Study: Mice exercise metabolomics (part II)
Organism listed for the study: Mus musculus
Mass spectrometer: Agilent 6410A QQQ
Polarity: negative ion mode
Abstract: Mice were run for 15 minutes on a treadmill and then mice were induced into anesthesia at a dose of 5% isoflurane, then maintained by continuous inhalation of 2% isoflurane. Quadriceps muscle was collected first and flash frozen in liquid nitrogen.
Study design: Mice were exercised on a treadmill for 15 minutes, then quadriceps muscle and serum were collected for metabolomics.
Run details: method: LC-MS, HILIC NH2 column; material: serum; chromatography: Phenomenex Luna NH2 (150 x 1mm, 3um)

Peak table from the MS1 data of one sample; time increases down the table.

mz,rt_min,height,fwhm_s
271.090,10.45,8.0e2,18
318.064,10.45,7.4e2,11
277.053,10.47,9.7e2,16
331.107,10.48,1.6e3,52
209.066,10.48,9.8e2,9
341.035,10.48,9.6e2,31
334.146,10.50,8.6e2,18
290.066,10.50,7.4e2,12
233.001,10.52,1.2e3,7
287.913,10.52,8.1e2,68
331.105,10.53,1.4e3,10
262.060,10.53,8.7e2,12
171.141,10.55,1.8e3,23
168.838,10.57,1.1e3,12
288.069,10.58,1.4e3,51
170.835,10.58,1.3e3,27
199.170,10.58,8.7e2,22
489.277,10.58,7.5e2,15
330.977,10.62,1.2e3,24
211.064,10.62,8.4e2,70
250.042,10.63,1.4e3,35
329.096,10.63,1.3e3,35
235.182,10.63,8.2e2,40
177.039,10.65,1.1e3,42
227.202,10.65,1.0e3,19
251.040,10.65,7.7e2,11
486.255,10.65,7.5e2,25
388.134,10.67,1.1e3,19
152.886,10.67,8.6e2,18
162.841,10.68,1.9e3,99
92.930,10.68,1.6e3,89
261.130,10.68,9.0e2,26
177.036,10.68,8.5e2,9
316.066,10.70,1.3e3,42
277.054,10.70,9.8e2,18
330.973,10.70,7.7e2,10
314.906,10.72,7.5e2,6
199.172,10.73,9.2e2,25
230.988,10.75,1.0e3,17
339.038,10.77,1.8e3,10
